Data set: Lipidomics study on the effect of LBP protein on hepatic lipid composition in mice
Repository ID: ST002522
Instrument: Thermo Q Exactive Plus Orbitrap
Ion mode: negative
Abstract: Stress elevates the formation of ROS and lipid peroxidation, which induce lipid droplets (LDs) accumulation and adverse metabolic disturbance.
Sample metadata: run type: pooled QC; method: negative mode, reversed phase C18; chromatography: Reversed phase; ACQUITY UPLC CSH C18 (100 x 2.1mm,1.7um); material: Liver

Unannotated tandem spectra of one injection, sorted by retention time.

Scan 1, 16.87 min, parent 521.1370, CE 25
479.0857  999; 301.2144  498; 467.2907  354; 167.1264  314; 507.9582  313; 126.0377  284

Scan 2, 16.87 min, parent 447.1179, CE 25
401.1110  999; 130.1040  687; 269.3075  651; 124.1505  640

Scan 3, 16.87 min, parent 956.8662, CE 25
279.2329  999; 281.2488  219; 877.2111  69; 378.6672  62; 615.3134  60; 306.8776  59; 285.8222  57

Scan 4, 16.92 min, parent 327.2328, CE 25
283.2438  999; 110.9490  409; 75.0078  368; 163.1975  365; 148.0633  270; 94.8951  260; 94.0752  243

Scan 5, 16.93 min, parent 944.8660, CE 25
281.2503  999; 255.2345  513; 228.7551  419; 301.2242  314; 269.2549  292

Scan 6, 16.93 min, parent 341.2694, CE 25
75.0076  999; 297.2433  519; 281.0888  422; 301.2195  380; 283.2638  300; 89.0232  272; 110.9518  192; 101.0232  188; 335.7645  177; 187.1472  162

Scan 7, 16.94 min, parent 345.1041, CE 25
299.1004  999; 239.0413  768; 301.2411  725; 202.9274  519; 115.9203  355

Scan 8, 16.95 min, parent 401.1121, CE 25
301.2244  999; 359.0670  679; 317.0197  400; 401.1127  399; 387.4618  301; 344.0660  290; 350.0456  280; 174.0420  266; 76.9215  252

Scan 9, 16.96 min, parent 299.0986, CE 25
239.0411  999; 196.9939  320; 257.0506  213; 299.0975  186; 239.0157  72; 154.9469  57; 215.0032  46; 75.0078  41; 267.0035  39; 110.9397  36

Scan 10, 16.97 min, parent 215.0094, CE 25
215.0092  999; 215.1274  12; 215.0585  10; 215.0486  5

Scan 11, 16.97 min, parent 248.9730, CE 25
248.9729  999; 112.9846  42

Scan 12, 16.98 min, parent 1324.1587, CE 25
301.2052  999; 301.2467  646; 858.4783  357; 247.0127  317; 77.0090  308; 101.0238  301; 483.5386  299; 1199.2234  294; 509.9669  288; 111.0365  246

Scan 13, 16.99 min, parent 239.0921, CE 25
195.1384  999; 223.0283  964; 239.0926  696; 195.1025  233; 127.0745  217; 144.8957  208; 127.0365  199; 196.9941  192; 223.8138  173

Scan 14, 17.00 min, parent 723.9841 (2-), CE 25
279.2328  999; 281.2483  254; 280.2365  213; 415.2263  197; 301.2075  162; 152.9952  145; 1091.4562  41; 266.6563  41; 106.9219  40; 157.1568  40; 197.2238  36; 110.9357  36; 129.2984  36; 76.4860  35; 422.9754  35; 108.9722  34; 75.1071  33

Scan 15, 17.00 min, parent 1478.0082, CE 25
279.2330  999; 301.2133  659; 1477.9878  379; 152.9953  316; 723.4907  278; 891.2336  269; 892.0895  254; 405.1714  232; 78.9580  227; 140.1120  225; 281.2453  217; 78.0726  194; 89.0573  191

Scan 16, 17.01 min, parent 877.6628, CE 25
699.5574  999; 831.6530  904; 741.6096  698; 325.8052  331; 175.1700  322; 298.0482  315

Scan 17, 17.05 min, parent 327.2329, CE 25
327.2287  999; 301.2201  681; 283.2426  646; 75.0076  334; 229.1949  194

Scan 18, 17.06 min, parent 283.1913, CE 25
283.1940  999; 265.1797  126; 239.2028  108; 166.1188  70; 221.1916  64; 83.0489  61

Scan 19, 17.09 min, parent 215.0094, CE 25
215.0093  999; 215.1277  10; 214.9597  7; 215.0484  6; 215.0573  6

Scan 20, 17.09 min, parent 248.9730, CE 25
248.9730  999; 112.9847  56

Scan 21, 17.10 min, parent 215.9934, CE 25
215.9932  999; 144.0079  16; 157.8623  10; 125.8723  6

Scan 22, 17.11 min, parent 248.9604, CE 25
112.9846  999

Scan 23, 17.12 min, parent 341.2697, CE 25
75.0076  999; 297.2433  644; 301.2343  518; 283.2637  424; 101.0237  186; 92.8712  171; 89.0238  163; 273.0811  158; 86.9112  144

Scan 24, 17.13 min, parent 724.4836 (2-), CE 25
279.2328  999; 281.2481  287; 280.2356  260; 415.2271  141; 152.9955  123; 301.2191  109; 195.2658  83; 462.6735  77; 320.0544  77; 316.8340  75; 101.2874  74; 254.7824  73; 537.4594  70; 188.5463  70; 404.7080  69; 296.2870  68; 78.7782  67; 171.1784  67; 225.1633  63; 105.8658  60; 105.3485  59

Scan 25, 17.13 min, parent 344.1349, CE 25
301.2243  999; 234.8360  270; 89.9884  250; 108.0286  245; 152.0402  245; 168.0648  230

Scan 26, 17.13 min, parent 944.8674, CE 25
227.1239  999; 301.2073  549; 281.2471  466; 777.5186  392; 83.9423  387; 410.9083  372; 559.5530  361; 144.8988  355; 156.9741  302

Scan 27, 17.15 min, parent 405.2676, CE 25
255.2333  999; 331.2657  963; 359.0654  480; 301.2074  344; 405.2617  282; 301.2386  254; 260.7784  227; 196.9204  194; 268.9532  188

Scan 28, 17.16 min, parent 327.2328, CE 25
301.2068  999; 283.2429  996; 301.2469  600; 75.0078  515; 301.0980  419; 229.1962  395; 264.7382  340

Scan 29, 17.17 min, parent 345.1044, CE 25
299.1000  999; 239.0411  783; 202.9281  535; 166.8622  425; 133.0239  412

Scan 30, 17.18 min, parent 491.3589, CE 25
256.6784  999; 98.2707  962; 77.1198  864; 153.6975  832

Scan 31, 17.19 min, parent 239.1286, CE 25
223.0262  999; 195.1382  833; 239.1281  701; 102.9556  640; 151.1116  312; 228.8547  288; 127.0751  222; 168.0533  211; 196.9945  198; 139.9275  176

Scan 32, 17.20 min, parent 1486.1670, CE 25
1486.1573  999; 301.2290  895; 763.5734  693; 292.1114  650; 951.0978  646; 101.9519  634; 557.4273  630; 186.2386  623; 1238.4026  617; 130.9963  571; 78.9580  529; 291.2344  526; 194.1505  522

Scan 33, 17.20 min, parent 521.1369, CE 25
479.0928  999; 301.2271  727; 461.0797  356; 144.9082  301; 255.7662  236

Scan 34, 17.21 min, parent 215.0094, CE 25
215.0093  999; 215.1277  12; 215.0586  9; 214.9609  5; 214.9706  5; 215.0485  5

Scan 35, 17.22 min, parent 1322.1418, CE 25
301.2387  999; 1026.4872  685; 1038.7178  591; 486.0363  561; 234.7351  507; 128.8617  503; 499.2620  499

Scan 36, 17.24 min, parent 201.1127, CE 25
201.1126  999; 139.1117  274; 183.1024  156; 158.8920  135; 157.0863  94; 139.0749  81; 97.0284  71; 183.0655  60; 110.9528  40; 83.0488  32; 99.0077  30

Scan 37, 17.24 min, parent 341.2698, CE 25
75.0076  999; 297.2433  632; 283.2644  330; 301.2076  298; 239.0405  285; 281.0875  284; 144.1526  162; 139.1857  154; 108.9284  148; 237.0865  147; 164.9222  146; 88.0643  140

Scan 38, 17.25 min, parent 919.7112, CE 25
741.6108  999; 873.7095  233; 301.2284  172; 517.3021  145; 110.9488  138; 195.0122  135

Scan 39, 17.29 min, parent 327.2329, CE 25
283.2421  999; 75.0076  511; 81.1010  272; 155.1308  245; 241.1349  238; 165.9681  235

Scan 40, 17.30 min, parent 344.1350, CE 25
301.2320  999; 193.0623  215; 250.0535  202; 324.6776  167; 276.0634  165; 92.9659  160; 150.8750  158

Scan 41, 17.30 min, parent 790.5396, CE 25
327.2322  999; 283.2701  707; 790.5314  586; 301.2085  370; 283.2351  200; 480.3149  145; 243.9103  144; 100.8586  117; 93.9508  106

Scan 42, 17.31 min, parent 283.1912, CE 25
283.1941  999; 265.1808  155; 239.2014  144; 221.1922  109; 144.9068  91; 161.8862  80

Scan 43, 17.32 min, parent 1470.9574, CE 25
279.2325  999; 301.2372  495; 805.4385  274; 829.9688  268; 1197.5315  267; 1212.0404  263; 152.9953  255; 83.8995  237; 402.2477  228

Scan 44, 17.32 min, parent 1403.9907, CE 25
255.2321  999; 673.4845  666; 281.2487  510; 301.2166  494; 227.1737  483; 1403.9819  441; 375.7536  308; 787.2076  306; 114.0211  275

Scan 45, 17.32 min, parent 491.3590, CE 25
301.2183  999; 481.7072  788; 155.5592  704; 249.1333  684; 124.2113  659

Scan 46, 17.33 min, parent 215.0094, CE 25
215.0092  999; 182.8595  8

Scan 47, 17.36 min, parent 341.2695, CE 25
75.0075  999; 297.2430  453; 281.0883  408; 283.2649  316; 341.2716  279; 239.0414  213; 110.9512  204; 203.8315  170

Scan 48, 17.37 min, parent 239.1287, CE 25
195.1382  999; 239.1282  953; 102.9555  940; 223.0277  699; 151.1116  286; 153.9629  187; 195.1032  179; 102.9339  159

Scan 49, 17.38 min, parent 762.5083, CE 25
327.2325  999; 255.2316  735; 283.2437  530; 762.5129  504; 301.2271  343; 452.2764  209; 429.1703  107; 646.3224  101; 148.8087  91; 238.1725  85

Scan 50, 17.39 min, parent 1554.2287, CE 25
301.2339  999; 78.9578  474; 301.1988  467; 110.9589  415; 120.9728  335; 133.1194  321; 508.6868  318; 78.6855  298

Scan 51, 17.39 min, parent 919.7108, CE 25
741.6071  999; 873.7020  336; 301.2216  196; 112.9847  193; 82.1009  189; 386.8926  181; 82.0477  178; 899.3089  171; 173.8795  146
